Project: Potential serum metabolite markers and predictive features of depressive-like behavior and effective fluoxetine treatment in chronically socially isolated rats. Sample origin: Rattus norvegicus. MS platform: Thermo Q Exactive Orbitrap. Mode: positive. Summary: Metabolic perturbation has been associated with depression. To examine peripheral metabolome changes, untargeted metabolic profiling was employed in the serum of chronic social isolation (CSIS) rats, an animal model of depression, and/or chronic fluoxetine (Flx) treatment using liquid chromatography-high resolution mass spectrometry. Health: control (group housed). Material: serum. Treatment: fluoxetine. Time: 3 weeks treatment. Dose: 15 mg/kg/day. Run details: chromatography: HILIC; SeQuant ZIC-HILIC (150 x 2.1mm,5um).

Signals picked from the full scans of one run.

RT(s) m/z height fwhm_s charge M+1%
480 171.138 6.6e4 76 - -
480 81.047 6.2e4 40 - -
480 134.106 5.2e4 49 - -
480 151.061 4.7e4 39 - -
483 146.117 1.1e6 17 - -
483 638.328 7.3e5 13 - -
483 102.091 6.7e5 23 - -
483 603.291 5.9e5 13 - -
483 621.302 5.4e5 13 1 28
483 85.076 1.1e5 23 - -
483 500.274 1.1e5 13 - -
483 132.044 7.3e4 13 - -
483 61.041 5.9e4 33 - -
487 168.096 9.8e5 13 - -
487 618.359 8.8e5 13 - -
487 452.276 7.9e5 13 - -
487 202.180 4.6e5 13 - -
487 174.126 4.5e5 10 - -
487 155.118 2.8e5 13 - -
487 83.080 1.2e5 96 - -
487 282.278 1.1e5 10 - -
487 122.060 4.3e4 89 - -
490 440.276 4.5e5 10 - -
490 155.081 1.7e5 10 - -
490 124.075 1.5e5 10 - -
493 128.070 8.2e5 14 - -
493 186.112 6.9e5 14 - -
493 224.011 3.0e5 76 - -
493 110.522 1.3e5 93 - -
493 156.072 1.1e5 49 - -
493 180.989 1.1e5 40 - -
493 169.977 7.9e4 40 - -
493 79.041 6.8e4 146 - -
493 113.963 4.4e4 27 - -
497 792.588 1.1e6 10 - -
497 140.080 3.4e5 20 - -
497 83.052 2.1e5 80 - -
500 850.592 5.4e5 17 - -
500 840.639 3.9e5 20 - -
500 131.533 1.6e5 86 - -
504 166.083 1.5e6 13 - -
504 824.577 1.3e6 23 1 45
504 770.565 1.2e6 10 - -
504 822.562 1.1e6 20 1 60
504 60.081 7.7e5 20 - -
504 91.950 3.8e5 20 - -
504 162.058 3.0e5 17 - -
504 829.610 2.0e5 20 - -
504 83.075 6.5e4 63 - -
507 107.049 1.5e6 17 - -
507 776.610 5.3e5 10 - -
507 184.072 4.9e5 17 - -
507 546.281 4.9e5 20 - -
507 770.601 3.7e5 13 - -
507 84.282 3.7e5 20 - -
507 184.064 2.0e5 17 - -
507 132.080 2.0e5 20 - -
510 744.588 1.1e6 13 1 39
510 718.572 6.6e5 16 - -
510 104.096 2.5e5 20 - -
510 104.118 2.4e5 20 - -
514 838.556 1.6e6 13 1 57
514 796.545 9.2e5 13 1 40
514 85.028 6.8e5 10 - -
514 144.102 5.8e5 10 - -
514 790.628 5.2e5 23 1 70
514 205.120 4.1e5 10 - -
514 866.586 3.9e5 16 1 44
514 820.544 2.6e5 16 - -
514 868.601 2.5e5 13 - -
514 84.066 1.6e5 57 - -
514 226.011 7.1e4 70 - -
517 132.108 1.5e6 20 - -
517 173.128 1.4e6 13 - -
517 856.566 1.3e6 16 1 56
517 132.110 1.2e6 10 - -
517 132.093 1.2e6 16 - -
517 854.551 1.1e6 16 1 44
517 790.555 1.0e6 16 1 58
517 812.542 8.8e5 13 1 51
517 818.586 5.7e5 13 1 38
517 87.093 5.1e5 20 - -
517 882.583 4.3e5 16 - -
517 844.562 3.9e5 10 - -
517 64.016 3.8e5 23 - -
517 120.044 3.5e5 13 - -
517 75.031 3.3e5 16 - -
517 836.539 3.0e5 10 - -
517 884.594 2.7e5 16 - -
520 116.070 1.4e6 23 - -
520 130.097 1.0e6 13 - -
520 828.535 5.4e5 16 1 61
520 870.545 4.3e5 16 - -
520 872.562 4.1e5 16 1 48
520 70.065 2.4e5 20 - -
520 342.335 2.0e5 26 - -
520 124.039 1.7e5 33 - -
520 223.988 1.1e5 96 - -
520 370.367 1.0e5 26 - -
523 874.576 8.3e5 16 1 48
523 221.110 6.4e5 39 - -
523 207.056 5.8e5 39 - -
523 74.096 4.9e5 23 - -
523 166.041 4.7e5 39 - -
523 143.118 3.6e5 26 - -
523 69.045 3.5e5 16 - -
523 179.062 2.6e5 33 - -
523 83.070 1.9e5 40 - -
523 127.012 1.7e5 30 - -
523 102.127 1.7e5 20 - -
523 229.154 1.6e5 23 - -
523 122.096 1.3e5 26 - -
523 225.086 1.3e5 76 - -
523 109.022 1.1e5 76 - -
523 116.107 8.3e4 30 - -
527 846.546 8.1e5 20 1 48
527 69.070 6.6e5 10 - -
527 125.015 6.1e5 26 - -
527 650.437 3.3e5 17 - -
527 674.436 3.1e5 13 1 46
527 114.091 1.7e5 36 - -
530 82.065 1.1e6 13 - -
530 80.049 1.1e6 13 - -
530 273.052 3.4e5 10 - -
533 783.635 1.6e6 13 - -
533 827.697 7.5e5 13 1 46
533 125.015 4.3e5 30 - -
533 773.650 3.3e5 13 - -
533 829.710 3.1e5 17 1 54
533 220.088 1.6e5 29 - -
533 162.076 1.2e5 33 - -
533 132.055 9.4e4 36 - -
537 718.591 9.9e5 13 - -
537 759.635 8.1e5 13 - -
540 255.133 7.9e5 10 - -
540 186.112 5.5e5 20 - -
540 226.080 3.4e5 53 - -
540 88.075 1.7e5 36 - -
543 83.057 1.1e6 30 - -
543 184.064 6.0e5 20 - -
543 120.055 1.6e5 193 - -
543 174.127 1.1e5 65 - -
547 60.592 4.4e5 13 - -
547 124.999 2.5e5 26 - -
547 504.344 2.3e5 26 - -
547 140.010 2.2e5 23 - -
547 98.984 1.8e5 23 - -
547 166.026 1.7e5 13 - -
547 106.052 7.8e4 69 - -
550 131.091 1.1e6 13 - -
553 130.083 7.1e5 16 - -
553 102.055 5.2e5 16 - -
553 71.071 2.8e5 20 - -
553 71.072 1.2e5 20 - -
553 166.061 1.0e5 16 - -
556 124.083 1.6e6 16 - -
556 478.327 9.3e5 16 - -
556 124.334 4.2e5 16 - -
556 109.063 4.1e5 13 - -
556 104.103 2.2e5 20 - -
556 71.071 2.0e5 23 - -
560 86.096 7.3e5 130 - -
560 538.421 4.6e5 13 - -
560 586.348 2.5e5 13 - -
560 83.068 1.3e5 102 - -
560 141.102 1.2e5 30 - -
563 248.148 1.1e6 10 - -
563 141.113 6.5e5 10 - -
563 584.333 4.2e5 13 - -
563 204.123 4.1e5 16 - -
563 195.123 3.9e5 13 - -
563 189.123 2.2e5 10 - -
563 111.055 1.9e5 32 - -
563 787.665 1.2e5 26 - -
566 380.255 9.0e5 29 - -
566 468.343 8.4e5 13 - -
566 480.343 7.3e5 13 - -
566 516.116 4.6e5 13 - -
566 129.102 4.3e5 16 - -
566 245.149 4.0e5 13 - -
566 540.365 3.5e5 13 - -
566 279.133 2.8e5 10 - -
566 382.270 2.5e5 26 - -
566 534.316 2.1e5 13 - -
566 378.239 1.7e5 32 - -
566 814.684 1.6e5 19 - -
566 85.027 8.0e4 22 - -
569 266.074 9.4e5 13 - -
569 378.159 9.3e5 16 - -
569 150.112 6.8e5 22 - -
569 168.065 5.2e5 13 - -
569 144.065 4.1e5 16 - -
569 359.102 3.0e5 16 - -
569 357.105 2.8e5 13 - -
569 114.055 1.9e5 16 - -
569 264.268 1.8e5 22 - -
569 102.127 1.5e5 39 - -
569 223.107 1.1e5 19 - -
569 120.065 9.1e4 39 - -
573 180.086 1.2e6 13 - -
